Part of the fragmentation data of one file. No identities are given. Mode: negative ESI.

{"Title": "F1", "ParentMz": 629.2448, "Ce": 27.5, "mz": [59.0125,149.0235,150.0313,164.0470,165.0548,195.0655,211.0968,217.0501,344.1258,359.1498,360.1520,407.1707,408.1736,481.1362], "intensity": [100,37,42,15,55,53,7,8,15,86,9,58,6,5]}

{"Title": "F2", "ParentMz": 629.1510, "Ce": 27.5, "mz": [107.0127,125.0233,135.0441,151.0026,153.0548,169.0133,179.0342,194.9927,313.0565,315.0871,339.0356,475.0881,477.1391,629.1508], "intensity": [85,28,98,17,25,39,35,100,38,19,31,79,17,87]}

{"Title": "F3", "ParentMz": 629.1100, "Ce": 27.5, "mz": [119.0491,125.0233,163.0390,169.0133,255.0294,283.0247,284.0319,285.0401,313.0570,431.0983,447.0934,477.1035,593.1509,629.1141], "intensity": [36,79,19,90,37,58,21,57,19,35,29,18,55,100]}

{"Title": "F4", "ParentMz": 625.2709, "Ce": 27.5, "mz": [59.0125,71.0125,85.0282,89.0231,101.0232,113.0232,125.0231,165.1276,183.1383,184.1420,227.1281,397.1347,415.1461,625.2708], "intensity": [24,17,3,15,12,5,4,8,69,3,11,8,4,100]}

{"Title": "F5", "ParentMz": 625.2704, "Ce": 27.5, "mz": [59.0125,71.0125,85.0281,89.0230,97.0283,101.0232,113.0234,125.0233,165.1276,183.1383,227.1282,397.1360,415.1451,625.2701], "intensity": [20,18,4,12,4,12,6,8,11,81,14,7,4,100]}

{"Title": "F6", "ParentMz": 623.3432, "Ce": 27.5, "mz": [59.0125,71.0125,85.0282,87.0075,89.0231,101.0232,113.0232,235.0820,359.2595,369.2432,387.2539,388.2560,405.2642,623.3431], "intensity": [20,23,8,9,11,16,10,15,11,17,66,8,46,100]}

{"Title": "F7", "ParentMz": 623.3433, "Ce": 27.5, "mz": [59.0125,71.0125,87.0074,89.0231,101.0232,113.0232,235.0818,343.2642,359.2588,369.2434,387.2539,388.2574,405.2643,623.3431], "intensity": [22,24,9,10,17,9,15,9,12,19,65,9,51,100]}

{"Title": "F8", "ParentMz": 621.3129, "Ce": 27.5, "mz": [59.0125,71.0125,85.0283,89.0231,96.9589,96.9681,101.0232,113.0233,119.0339,125.0233,143.0344,161.0441,179.0552,561.2912], "intensity": [96,72,16,100,75,12,45,32,40,9,9,15,40,51]}

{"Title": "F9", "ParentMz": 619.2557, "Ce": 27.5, "mz": [415.1553,416.1642,430.1798,459.1824,460.1861,473.1980,474.2037,518.1957,519.1971,532.2095,533.2191,534.2226,587.2303,619.2558], "intensity": [3,14,4,100,15,14,6,41,7,7,91,15,8,65]}

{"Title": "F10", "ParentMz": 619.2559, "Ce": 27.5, "mz": [78.9577,152.9947,415.1580,416.1634,459.1822,460.1870,473.1979,474.2061,518.1955,532.2096,533.2192,534.2211,587.2307,619.2561], "intensity": [8,6,5,15,100,15,17,8,40,6,78,11,6,69]}

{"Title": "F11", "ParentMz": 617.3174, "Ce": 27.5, "mz": [59.0125,71.0126,83.0489,89.0232,101.0232,127.1118,163.1121,171.1017,172.1052,209.1176,210.1212,227.1283,235.0820,253.0924], "intensity": [4,4,4,4,3,2,3,100,4,90,5,12,3,9]}

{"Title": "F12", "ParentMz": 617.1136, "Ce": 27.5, "mz": [57.0332,65.0018,83.0125,96.9589,107.0126,125.0234,151.0026,152.0059,169.0133,170.0169,271.0240,300.0265,301.0339,447.0926], "intensity": [2,3,8,2,7,9,36,1,100,4,3,4,3,7]}

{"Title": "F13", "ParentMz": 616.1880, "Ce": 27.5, "mz": [61.9870,107.0127,111.0076,123.0077,125.0232,139.0022,151.0027,168.0053,169.0134,211.0242,271.0468,313.0568,553.1924,554.1979], "intensity": [4,6,4,9,23,4,11,4,39,7,5,16,100,11]}

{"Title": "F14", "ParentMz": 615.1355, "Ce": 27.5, "mz": [107.0127,125.0234,135.0441,139.0390,151.0028,165.0184,169.0134,194.9927,301.0710,313.0564,339.0355,463.1240,475.0880,615.1352], "intensity": [84,25,76,26,19,48,36,100,17,31,33,18,94,72]}

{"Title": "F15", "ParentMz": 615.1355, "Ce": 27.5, "mz": [107.0127,123.0077,125.0233,151.0027,165.0185,168.0054,169.0133,180.0420,195.0655,225.0762,313.0560,463.1245,464.1283,615.1356], "intensity": [14,13,56,13,17,8,100,9,13,8,26,86,8,52]}

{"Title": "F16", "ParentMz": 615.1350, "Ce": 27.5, "mz": [79.0175,121.0284,125.0234,135.0441,139.0390,159.0444,161.0235,165.0184,169.0132,179.0342,257.0815,301.0710,313.0561,615.1351], "intensity": [8,15,28,46,8,10,11,56,36,9,19,16,28,100]}

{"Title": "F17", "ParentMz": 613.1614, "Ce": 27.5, "mz": [72.9919,99.0075,103.0025,109.0282,123.0440,147.0434,151.0388,181.0497,191.0344,195.0290,253.0349,271.0458,272.0484,597.5425], "intensity": [14,4,2,22,27,1,4,18,3,5,5,100,4,2]}

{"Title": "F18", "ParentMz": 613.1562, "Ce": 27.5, "mz": [79.0176,107.0129,119.0492,123.0077,125.0234,135.0442,139.0030,151.0027,168.0055,169.0134,179.0341,299.0925,313.0565,613.1564], "intensity": [11,8,20,18,68,12,7,14,9,83,27,36,66,100]}

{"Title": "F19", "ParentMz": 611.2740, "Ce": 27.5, "mz": [59.0125,71.0123,78.9577,79.9561,96.9589,96.9685,98.9059,101.0234,118.9655,277.2167,291.0408,333.0501,351.0615,551.2549], "intensity": [3,2,45,2,100,75,2,2,3,13,3,2,10,2]}

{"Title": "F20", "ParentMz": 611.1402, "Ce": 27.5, "mz": [71.0124,107.0125,123.0075,125.0233,151.0026,169.0133,191.0342,211.1337,285.0412,297.0755,313.0564,447.0929,575.1440,611.1396], "intensity": [7,12,9,72,11,80,58,5,10,6,41,5,5,100]}

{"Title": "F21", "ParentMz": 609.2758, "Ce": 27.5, "mz": [59.0125,71.0125,87.0074,89.0231,101.0232,113.0232,119.0339,125.0233,183.1382,211.1333,212.1367,235.0816,397.1348,415.1456], "intensity": [21,20,5,19,16,8,5,7,8,100,5,7,45,23]}

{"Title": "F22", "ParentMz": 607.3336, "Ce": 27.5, "mz": [59.0125,61.9870,71.0125,73.0282,83.0126,85.0282,89.0232,101.0232,113.0232,125.0233,163.0602,401.2540,547.3121,548.3174], "intensity": [48,11,34,15,10,13,15,37,10,8,11,21,100,14]}

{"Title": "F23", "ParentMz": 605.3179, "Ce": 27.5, "mz": [59.0125,71.0127,78.9577,85.0283,89.0231,96.9590,101.0231,111.0803,197.1176,211.1340,253.0929,291.1964,309.2070,545.2971], "intensity": [36,21,12,10,15,22,23,15,64,11,44,28,100,13]}

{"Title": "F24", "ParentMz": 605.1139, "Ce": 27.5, "mz": [95.0125,107.0125,123.0076,124.0157,125.0234,139.0027,140.0105,151.0029,168.0052,169.0133,183.0291,313.0564,453.1031,605.1146], "intensity": [4,11,15,14,63,7,4,8,12,73,5,11,25,100]}

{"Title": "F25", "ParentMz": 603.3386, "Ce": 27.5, "mz": [59.0125,61.9868,78.9578,83.0490,96.9586,109.0286,125.0229,171.1016,209.1175,210.1211,211.1327,212.1367,227.1282,289.0724], "intensity": [44,6,5,4,4,5,4,17,100,6,4,6,12,3]}

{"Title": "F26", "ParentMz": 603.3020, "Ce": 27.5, "mz": [59.0125,71.0125,73.0281,83.0126,85.0282,89.0231,96.9589,101.0232,113.0233,161.0446,163.0603,397.2232,543.2809,544.2842], "intensity": [53,53,21,11,22,20,37,44,18,16,20,26,100,17]}

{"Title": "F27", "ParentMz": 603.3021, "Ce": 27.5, "mz": [59.0125,71.0125,73.0281,89.0230,101.0232,103.0387,119.0338,125.0233,163.0603,171.1008,211.1337,235.1698,307.1035,307.1912], "intensity": [56,23,12,15,28,14,8,15,22,9,9,100,12,8]}

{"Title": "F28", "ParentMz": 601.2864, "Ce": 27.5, "mz": [59.0125,71.0125,107.0126,123.0076,125.0232,139.0029,140.0105,151.0028,169.0132,287.2225,431.2639,449.2750,450.2789,601.2861], "intensity": [4,5,4,16,17,3,4,9,14,16,4,39,5,100]}

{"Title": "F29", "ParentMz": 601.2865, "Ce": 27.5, "mz": [71.0125,96.9588,107.0126,123.0077,125.0233,151.0027,168.0052,169.0133,211.0239,271.0460,287.2225,313.0565,449.2754,601.2864], "intensity": [7,5,7,15,38,9,5,53,8,7,12,21,33,100]}

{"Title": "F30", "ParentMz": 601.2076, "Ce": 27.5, "mz": [109.0283,119.0491,123.0440,125.0234,137.0233,151.0392,203.0707,205.0498,245.0817,281.0815,289.0717,311.1284,419.1134,601.2059], "intensity": [21,10,18,17,15,14,11,11,15,17,100,16,38,26]}

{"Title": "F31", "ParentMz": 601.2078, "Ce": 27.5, "mz": [109.0283,123.0440,125.0234,137.0233,151.0391,171.1018,203.0709,205.0499,245.0816,281.0818,289.0717,311.1284,419.1134,601.2072], "intensity": [24,17,16,14,16,13,13,12,16,17,100,15,39,24]}

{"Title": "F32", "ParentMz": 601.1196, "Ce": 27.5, "mz": [57.0332,107.0126,125.0233,151.0027,169.0133,178.9974,211.0240,259.0607,269.0453,271.0459,287.0570,313.0561,583.1083,601.1193], "intensity": [7,12,100,17,58,8,9,20,63,12,7,25,17,98]}

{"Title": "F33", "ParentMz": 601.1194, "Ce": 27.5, "mz": [107.0126,125.0233,135.0441,151.0027,169.0134,177.0186,194.9928,287.0564,313.0563,339.0355,449.1085,475.0878,476.0914,601.1191], "intensity": [86,47,65,45,33,11,91,10,24,30,20,100,14,54]}

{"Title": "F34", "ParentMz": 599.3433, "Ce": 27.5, "mz": [59.0125,83.0490,163.1121,171.1019,195.1389,205.1225,209.1176,210.1207,223.1335,224.1373,227.1289,261.1503,489.2865,507.2993], "intensity": [100,2,2,19,2,2,48,3,46,4,8,3,2,2]}

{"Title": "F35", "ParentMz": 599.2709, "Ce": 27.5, "mz": [71.0125,95.0126,107.0127,111.0076,123.0076,125.0234,139.0027,140.0107,141.0185,151.0027,168.0056,169.0134,447.2594,599.2706], "intensity": [4,3,6,4,22,24,6,6,4,15,5,27,5,100]}

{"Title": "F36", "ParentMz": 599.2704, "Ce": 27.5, "mz": [59.0125,71.0126,107.0126,123.0076,125.0233,139.0027,140.0106,141.0186,151.0027,168.0052,169.0134,171.1018,209.1176,599.2704], "intensity": [3,3,6,20,24,5,4,3,12,3,25,9,8,100]}

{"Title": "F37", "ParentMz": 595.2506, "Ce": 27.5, "mz": [59.0125,71.0126,89.0232,122.0600,124.0757,148.0394,168.0657,231.1136,255.1137,273.1243,453.1880,497.1777,498.1813,595.2538], "intensity": [22,16,10,14,17,38,10,16,42,23,41,100,11,15]}

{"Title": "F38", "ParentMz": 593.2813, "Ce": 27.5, "mz": [59.0125,71.0125,73.0281,85.0282,87.0076,89.0232,101.0232,113.0233,119.0338,131.0340,161.0446,221.0663,251.1646,593.2811], "intensity": [20,24,8,8,7,12,20,12,4,8,11,10,5,100]}

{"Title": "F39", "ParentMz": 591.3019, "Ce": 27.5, "mz": [59.0125,71.0125,73.0282,85.0282,89.0231,99.0076,101.0232,113.0232,125.0233,171.1017,233.0658,293.0878,531.2807,532.2850], "intensity": [32,48,12,11,36,11,19,10,17,11,14,29,100,17]}

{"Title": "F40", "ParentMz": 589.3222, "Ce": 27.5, "mz": [72.9918,75.0074,78.9577,96.9589], "intensity": [2,100,2,2]}

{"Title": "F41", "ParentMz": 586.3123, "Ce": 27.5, "mz": [59.0124,78.9577,152.9948,168.0421,224.0686,242.0789,279.2327,280.2359,306.0600,504.3094,505.3130], "intensity": [1,36,4,5,11,2,100,10,1,59,7]}

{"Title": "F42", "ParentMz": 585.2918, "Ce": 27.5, "mz": [59.0125,71.0124,101.0232,107.0125,123.0077,125.0233,139.0025,140.0104,151.0028,168.0053,169.0133,271.0243,299.0193,585.2914], "intensity": [7,6,5,6,18,25,7,4,13,5,30,11,23,100]}

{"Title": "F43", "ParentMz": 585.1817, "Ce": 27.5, "mz": [83.0126,87.0073,95.0126,111.0076,125.0232,127.0026,139.0027,154.9978,169.0135,182.9926,211.0240,271.0454,567.1712,585.1860], "intensity": [18,13,15,100,22,20,75,30,29,36,21,33,39,15]}

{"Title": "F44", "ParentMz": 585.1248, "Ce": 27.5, "mz": [107.0127,119.0491,123.0075,125.0233,143.0492,145.0285,151.0026,169.0133,227.0706,271.0612,313.0563,433.1118,541.1358,585.1245], "intensity": [9,10,7,33,16,5,17,54,15,13,29,5,9,100]}

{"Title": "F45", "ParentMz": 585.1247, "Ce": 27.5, "mz": [57.0332,83.0125,107.0126,119.0491,123.0076,125.0233,151.0026,165.0184,169.0133,211.0243,271.0635,313.0563,439.0877,585.1245], "intensity": [6,6,18,24,9,100,46,7,77,9,21,63,54,100]}

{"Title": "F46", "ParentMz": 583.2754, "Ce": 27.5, "mz": [59.0125,71.0126,95.0125,107.0125,111.0076,123.0077,125.0233,139.0026,140.0107,141.0187,151.0026,168.0055,169.0134,583.2754], "intensity": [3,3,3,4,3,19,19,6,4,3,12,4,22,100]}

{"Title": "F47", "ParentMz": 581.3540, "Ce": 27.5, "mz": [59.0125,71.0125,73.0281,85.0283,89.0231,101.0232,113.0232,119.0339,161.0446,179.0552,229.1799,359.2797,521.3327,522.3354], "intensity": [87,48,7,16,47,32,25,21,13,15,8,20,100,14]}

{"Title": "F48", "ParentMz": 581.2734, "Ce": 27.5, "mz": [59.0124,69.8907,69.8948,71.0124,125.0230,137.0232,145.0285,151.0027,253.0921,291.1971,309.2068,310.2091,545.2976,581.2681], "intensity": [15,16,7,10,10,7,9,8,19,18,100,10,64,25]}

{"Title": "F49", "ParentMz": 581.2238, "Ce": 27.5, "mz": [96.9591,125.0233,133.0194,133.0282,134.0325,135.0440,177.0187,178.0231,179.0341,283.0258,295.7697], "intensity": [24,10,5,25,7,81,9,6,100,6,6]}

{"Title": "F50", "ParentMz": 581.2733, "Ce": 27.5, "mz": [59.0124,61.9870,71.0125,82.0053,89.0231,101.0230,123.0081,197.1176,209.1169,227.0806,242.7640,291.1966,309.2070,581.2701], "intensity": [36,43,25,17,26,22,18,47,25,19,18,22,52,100]}

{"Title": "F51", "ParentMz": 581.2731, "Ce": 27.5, "mz": [59.0123,61.9870,75.0066,88.9867,96.9590,125.0239,145.0286,197.1167,304.0289,309.2072,522.1048,581.2739], "intensity": [98,90,34,54,67,43,66,42,33,67,35,100]}

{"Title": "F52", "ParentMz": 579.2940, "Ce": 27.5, "mz": [59.0124,61.9870,78.9577,96.9591,151.0025,152.9956,255.0301,271.0239,272.0296,300.0266,301.0320,302.0332,325.8608,447.0952], "intensity": [31,41,53,47,30,29,36,51,42,74,100,51,29,71]}

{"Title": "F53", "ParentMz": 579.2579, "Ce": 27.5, "mz": [59.0126,61.9870,65.0524,73.0285,78.9578,101.0235,271.0230,296.1948,300.0282,301.0345,307.1944,366.8742,447.0926,534.0487], "intensity": [48,40,29,28,100,26,36,28,46,71,32,33,80,29]}

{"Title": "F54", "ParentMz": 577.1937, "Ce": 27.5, "mz": [125.0233,169.0133,211.0240,255.0294,256.0328,257.0347,269.0455,271.0451,283.0246,284.0283,285.0304,297.0404,313.0563,430.0846], "intensity": [49,71,29,31,27,22,46,45,56,52,55,100,45,18]}

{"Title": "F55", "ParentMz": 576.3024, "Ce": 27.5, "mz": [59.0125,61.9870,277.2172,278.2207,279.2238,280.2273], "intensity": [2,100,3,6,3,2]}

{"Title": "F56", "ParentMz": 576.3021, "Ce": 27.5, "mz": [59.0125,61.9870,277.2173,278.2206,279.2229,280.2272], "intensity": [1,100,3,4,2,1]}

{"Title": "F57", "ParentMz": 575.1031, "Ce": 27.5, "mz": [71.0125,96.9588,107.0127,123.0076,125.0233,151.0026,165.0546,168.0054,169.0133,313.0562,423.0931,491.1919,539.2127,575.1036], "intensity": [5,5,8,11,64,9,6,8,65,10,35,24,19,100]}

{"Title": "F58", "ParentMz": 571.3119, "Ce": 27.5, "mz": [59.0125,61.9873,82.0818,83.0489,121.0281,163.1121,171.1019,209.1175,210.1210,211.1325,227.1282,413.0316,543.1309], "intensity": [40,2,1,3,2,4,6,100,6,2,13,3,3]}

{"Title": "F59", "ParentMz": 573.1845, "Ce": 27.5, "mz": [59.0126,61.9871,71.0126,78.9577,79.9560,96.9589,96.9684,98.0236,101.0229,119.0491,125.0232,169.0134,174.0169], "intensity": [2,2,1,19,3,100,33,3,1,1,1,1,2]}

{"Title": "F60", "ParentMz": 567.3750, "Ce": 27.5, "mz": [59.0125,61.9870,71.0124,85.0280,89.0231,101.0233,113.0234,141.0158,145.0283,151.0025,211.1344,345.3000,507.3539,508.3593], "intensity": [89,49,50,19,14,29,20,19,10,14,10,11,100,10]}

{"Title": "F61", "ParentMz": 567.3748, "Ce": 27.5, "mz": [59.0125,61.9870,71.0125,73.0283,83.0124,85.0282,89.0232,95.0127,101.0232,113.0232,161.0448,345.2994,507.3531,508.3573], "intensity": [86,79,31,9,4,15,10,4,25,13,12,9,100,15]}

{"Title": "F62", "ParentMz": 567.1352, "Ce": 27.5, "mz": [71.0125,93.0333,108.0205,109.0288,123.0077,125.0232,137.0233,152.0105,153.0181,163.0391,169.0132,429.1030,447.1142,567.1360], "intensity": [6,46,51,9,6,7,65,88,6,4,8,7,13,100]}

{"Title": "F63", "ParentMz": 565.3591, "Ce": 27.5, "mz": [59.0125,71.0125,73.0283,85.0282,89.0232,101.0232,113.0232,119.0339,143.0338,161.0446,179.0552,343.2849,505.3380,506.3403], "intensity": [99,62,11,20,44,42,28,22,6,22,10,9,100,10]}

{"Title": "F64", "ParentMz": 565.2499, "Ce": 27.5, "mz": [59.0125,71.0125,73.0282,85.0282,89.0232,97.0647,101.0233,103.0389,125.0235,153.1276,163.0605,179.1071,197.1177,198.1211], "intensity": [36,12,9,5,8,6,17,7,5,59,22,18,100,5]}

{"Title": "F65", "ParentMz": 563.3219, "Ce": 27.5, "mz": [59.0125,78.9577,152.9949,171.0056,197.1174,205.1221,223.1334,245.0427,253.2169,254.2195,255.2317,267.0113,481.2571,482.2599], "intensity": [100,18,25,7,11,2,21,32,18,2,2,5,37,5]}

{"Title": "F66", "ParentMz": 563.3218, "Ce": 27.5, "mz": [59.0125,70.9158,78.9577,152.9949,171.0060,223.1330,224.0693,245.0430,253.2163,255.2325,256.2359,481.2565,481.3154,482.3188], "intensity": [100,2,14,5,2,11,3,8,4,11,17,8,14,1]}

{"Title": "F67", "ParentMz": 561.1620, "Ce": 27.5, "mz": [59.0125,71.0124,96.9588,117.0333,119.0491,123.0078,125.0233,145.0284,151.0027,163.0390,169.0133,289.0713,415.1243,561.1594], "intensity": [10,11,100,13,19,16,38,43,17,20,47,10,83,79]}

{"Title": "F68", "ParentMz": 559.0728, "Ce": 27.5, "mz": [72.9918,93.0333,123.0077,135.0440,151.0027,165.0547,179.0340,181.0497,193.0499,255.0506,317.0663,331.0457,407.0616,408.0652], "intensity": [9,8,24,8,39,19,9,12,8,6,19,6,100,10]}

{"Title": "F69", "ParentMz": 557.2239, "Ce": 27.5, "mz": [59.0125,71.0126,107.0126,111.0076,123.0077,125.0233,139.0027,140.0109,151.0027,168.0052,169.0134,211.0243,271.0456,557.2235], "intensity": [2,2,2,2,13,13,4,3,8,3,17,3,4,100]}

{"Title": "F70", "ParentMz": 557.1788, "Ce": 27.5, "mz": [103.0027,109.0281,111.0078,123.0076,125.0233,137.0235,139.0028,161.0235,166.9978,169.0133,175.0399,180.0424,185.0083,329.1387], "intensity": [41,15,23,18,28,35,41,24,100,25,17,19,28,23]}

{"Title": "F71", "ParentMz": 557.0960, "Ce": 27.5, "mz": [78.9578,79.9560,96.9589,255.0657,283.0611,312.0640,313.0712,411.0410,459.1293], "intensity": [3,3,100,2,1,3,3,1,7]}

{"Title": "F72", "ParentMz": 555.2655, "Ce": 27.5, "mz": [59.0125,71.0126,73.0281,85.0283,87.0077,89.0230,96.9587,101.0232,103.0387,125.0231,143.0339,163.0602,169.0135,205.0710], "intensity": [92,34,28,15,11,21,21,66,20,12,12,100,12,24]}

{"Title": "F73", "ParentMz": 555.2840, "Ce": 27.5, "mz": [71.0125,78.9846,79.9560,80.9639,87.0074,94.9795,122.9747,134.9747,148.9903,152.9854,164.9854,225.0069,299.0450,555.2837], "intensity": [7,5,11,73,3,16,3,6,6,6,12,16,4,100]}

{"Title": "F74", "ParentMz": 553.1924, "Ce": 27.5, "mz": [107.0126,123.0077,125.0233,139.0027,140.0108,151.0027,168.0056,169.0133,177.0912,211.0241,221.1174,271.0456,313.0561,553.1923], "intensity": [7,18,35,5,5,10,8,58,7,14,3,12,15,100]}

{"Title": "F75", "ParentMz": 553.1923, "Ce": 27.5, "mz": [107.0126,123.0077,125.0233,139.0028,140.0102,151.0027,168.0061,169.0132,170.0169,177.0911,211.0245,271.0460,313.0563,553.1924], "intensity": [4,9,18,3,3,8,4,43,2,6,9,8,12,100]}

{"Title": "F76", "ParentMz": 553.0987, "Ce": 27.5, "mz": [93.0333,123.0076,135.0441,139.0026,141.0183,149.0598,151.0027,165.0548,175.0394,301.0714,317.0663,318.0699,389.0515,407.0616], "intensity": [28,53,14,8,9,9,68,29,6,12,100,8,7,36]}

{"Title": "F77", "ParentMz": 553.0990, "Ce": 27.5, "mz": [93.0333,123.0076,135.0441,139.0027,141.0183,149.0598,151.0027,165.0548,175.0393,301.0717,317.0663,318.0696,389.0503,407.0615], "intensity": [30,59,15,9,10,12,69,31,6,15,100,8,7,40]}

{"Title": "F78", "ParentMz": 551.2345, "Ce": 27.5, "mz": [59.0125,71.0125,73.0283,89.0231,101.0231,103.0389,119.0340,125.0234,163.0604,169.0134,183.1018,211.0238,271.0461,389.1609], "intensity": [49,17,8,13,22,10,8,18,19,14,100,8,12,14]}

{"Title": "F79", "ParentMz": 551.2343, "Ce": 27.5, "mz": [59.0125,71.0125,75.0074,89.0231,101.0231,119.0491,139.1116,145.0285,163.0601,166.0627,169.0132,181.0865,183.1017,209.0812], "intensity": [100,6,85,14,8,58,5,9,8,6,5,6,25,43]}

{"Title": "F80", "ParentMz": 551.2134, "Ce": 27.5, "mz": [59.0125,71.0124,119.0491,120.0524,151.0392,161.0442,166.0625,179.0339,181.0862,193.0498,209.0813,210.0844,281.0794,311.1293], "intensity": [100,2,64,2,4,2,8,4,7,2,52,2,3,3]}

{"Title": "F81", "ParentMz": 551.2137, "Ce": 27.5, "mz": [59.0125,70.0895,71.0125,75.0074,89.0231,101.0230,119.0491,120.0527,151.0392,166.0628,179.0338,181.0862,183.1022,209.0813], "intensity": [100,3,3,32,8,3,62,3,4,8,5,7,9,50]}

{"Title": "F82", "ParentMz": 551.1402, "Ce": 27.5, "mz": [59.0125,60.9918,88.9867,89.0231,117.0334,119.0491,125.0233,135.0441,139.0389,145.0285,151.0028,163.0390,289.0712,299.0923], "intensity": [5,15,100,5,4,6,7,6,8,14,5,5,5,5]}

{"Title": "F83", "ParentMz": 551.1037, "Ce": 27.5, "mz": [107.0124,123.0077,125.0233,131.0490,139.0025,149.0598,151.0026,169.0133,313.0568,445.1115,463.1240,464.1272,489.1031,551.1042], "intensity": [7,25,72,11,7,24,16,100,34,8,50,7,9,77]}

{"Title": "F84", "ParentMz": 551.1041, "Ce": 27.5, "mz": [59.0126,60.9918,88.9868,139.0391,165.0181,183.1384,227.1286,269.0451,285.0406,314.0430,315.0508,389.1800,461.1089,462.1109], "intensity": [4,17,100,4,4,7,6,5,11,27,23,4,46,5]}

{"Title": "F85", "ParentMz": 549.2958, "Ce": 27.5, "mz": [78.9577,79.9560,96.9588,283.0242], "intensity": [3,2,100,2]}

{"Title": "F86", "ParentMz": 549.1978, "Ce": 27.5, "mz": [59.0125,119.0491,120.0526,238.0479,327.1235,328.1269], "intensity": [63,100,4,2,71,7]}

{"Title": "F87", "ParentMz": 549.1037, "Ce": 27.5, "mz": [77.0384,121.0284,122.0318,165.0183,166.0219,181.0650,197.0602,225.0554,313.0716,417.0986,505.1155,549.1035], "intensity": [2,100,3,51,2,2,2,2,1,2,2,24]}

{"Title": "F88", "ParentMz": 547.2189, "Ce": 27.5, "mz": [96.9590,117.0334,119.0491,144.0571,145.0285,146.0320,149.0962,161.0600,163.0391,177.0912,205.0500,221.1176,307.0822,547.2180], "intensity": [4,25,21,4,100,4,4,4,27,14,4,10,41,41]}

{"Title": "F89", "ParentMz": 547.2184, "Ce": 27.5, "mz": [59.0124,71.0125,96.9589,117.0334,119.0491,121.0651,145.0285,146.0320,161.0594,163.0392,177.0911,221.1182,307.0823,547.2183], "intensity": [3,4,3,26,22,5,100,5,5,25,12,9,37,37]}

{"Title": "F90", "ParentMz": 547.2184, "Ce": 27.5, "mz": [117.0334,119.0491,121.0648,144.0569,145.0285,146.0318,161.0601,163.0391,177.0912,205.0502,221.1175,307.0821,369.1346,547.2178], "intensity": [25,20,4,4,100,5,5,29,12,4,9,39,5,39]}

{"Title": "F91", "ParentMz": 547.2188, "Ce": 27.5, "mz": [59.0125,71.0125,96.9589,117.0335,119.0492,121.0284,145.0285,146.0321,163.0391,203.1070,221.1176,307.0822,529.2084,547.2190], "intensity": [8,5,5,29,17,5,100,5,22,5,6,11,5,30]}

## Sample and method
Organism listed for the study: Cheniella glauca
Instrument: Q Exactive
Title: Reference metabolome of Cheniella glauca, several tissues, redundant spectra removed
